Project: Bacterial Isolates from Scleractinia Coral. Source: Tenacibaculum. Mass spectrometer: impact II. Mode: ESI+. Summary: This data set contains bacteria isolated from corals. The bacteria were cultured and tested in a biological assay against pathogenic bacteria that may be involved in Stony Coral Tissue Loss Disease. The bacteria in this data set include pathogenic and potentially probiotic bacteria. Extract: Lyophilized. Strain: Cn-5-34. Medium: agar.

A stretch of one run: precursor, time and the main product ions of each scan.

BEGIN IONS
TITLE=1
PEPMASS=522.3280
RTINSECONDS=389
204.1024 100
522.3282 72
105.0699 55
84.0807 11
165.1022 4
END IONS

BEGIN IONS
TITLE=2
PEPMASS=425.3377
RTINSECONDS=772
201.1236 100
102.0912 36
425.3376 25
84.0804 16
112.0390 4
END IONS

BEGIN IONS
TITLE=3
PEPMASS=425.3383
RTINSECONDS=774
201.1234 100
102.0914 32
425.3374 26
84.0811 13
165.1027 5
END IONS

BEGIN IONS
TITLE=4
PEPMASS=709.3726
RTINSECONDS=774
709.3698 100
594.3434 13
596.3575 6
84.0807 4
END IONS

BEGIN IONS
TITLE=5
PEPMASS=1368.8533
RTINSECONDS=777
711.3851 100
709.3715 42
1368.8517 24
1366.8392 13
596.3591 6
END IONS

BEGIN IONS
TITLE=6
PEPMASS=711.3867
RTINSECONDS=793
711.3839 100
709.3693 47
596.3590 15
227.0471 5
84.0808 5
END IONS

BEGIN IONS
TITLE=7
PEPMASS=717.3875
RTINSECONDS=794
717.3858 100
201.1233 15
84.0805 6
659.3915 5
304.0613 5
END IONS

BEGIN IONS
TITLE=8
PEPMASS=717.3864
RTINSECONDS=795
717.3868 100
201.1240 11
347.0905 7
84.0808 5
END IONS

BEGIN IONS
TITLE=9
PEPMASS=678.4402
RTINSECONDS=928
678.4392 100
660.4292 18
420.2217 13
95.0845 5
END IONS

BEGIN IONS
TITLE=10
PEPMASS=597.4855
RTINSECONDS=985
115.0865 100
597.4828 69
131.0817 37
70.0647 22
83.0857 4
END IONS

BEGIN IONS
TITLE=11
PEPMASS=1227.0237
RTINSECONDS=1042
613.5145 100
337.2852 14
355.2956 14
115.0869 6
END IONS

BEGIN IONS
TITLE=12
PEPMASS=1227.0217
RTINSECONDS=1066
613.5169 100
337.2867 12
355.2973 11
115.0868 5
END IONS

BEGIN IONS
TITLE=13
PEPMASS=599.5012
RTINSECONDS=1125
115.0868 100
599.4977 86
70.0649 23
133.0969 9
324.2570 4
END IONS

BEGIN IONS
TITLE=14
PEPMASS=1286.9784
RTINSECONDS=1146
519.4407 100
1286.9797 33
613.5142 28
674.4742 25
156.0410 5
END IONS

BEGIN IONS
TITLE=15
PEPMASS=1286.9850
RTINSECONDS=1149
519.4404 100
1286.9805 42
674.4744 38
613.5150 27
156.0425 5
END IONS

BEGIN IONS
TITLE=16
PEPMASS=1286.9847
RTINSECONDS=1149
519.4407 100
1286.9803 43
674.4735 32
613.5132 25
156.0428 5
END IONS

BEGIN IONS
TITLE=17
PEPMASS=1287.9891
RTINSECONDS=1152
519.4413 100
674.4751 31
613.5153 25
156.0436 4
END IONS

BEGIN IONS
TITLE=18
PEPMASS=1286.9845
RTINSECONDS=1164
519.4419 100
613.5164 43
1286.9850 40
674.4762 35
337.2863 5
END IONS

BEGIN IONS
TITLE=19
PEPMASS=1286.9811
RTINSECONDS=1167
519.4410 100
1286.9827 43
674.4736 37
613.5151 32
156.0427 5
END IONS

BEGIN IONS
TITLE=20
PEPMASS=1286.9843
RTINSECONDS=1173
519.4412 100
1286.9823 39
674.4751 31
613.5151 21
156.0431 4
END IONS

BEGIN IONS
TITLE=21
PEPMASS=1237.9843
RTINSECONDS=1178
613.5146 100
337.2860 14
355.2959 13
1237.9866 10
115.0870 5
END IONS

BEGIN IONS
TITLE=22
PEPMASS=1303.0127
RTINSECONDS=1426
521.4553 100
1303.0105 44
676.4885 25
627.5286 17
156.0418 4
END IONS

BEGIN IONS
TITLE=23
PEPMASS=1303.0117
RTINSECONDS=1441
521.4556 100
1303.0125 34
676.4890 25
627.5294 17
END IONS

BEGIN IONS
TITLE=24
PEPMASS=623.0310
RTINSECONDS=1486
540.0059 100
393.9708 65
477.9899 59
475.9951 47
455.9877 42
331.9536 38
413.9777 37
351.9599 30
415.9726 26
289.9436 22
269.9377 17
290.9271 16
353.9550 14
125.9915 12
311.9475 11
333.9495 11
373.9644 11
395.9676 10
END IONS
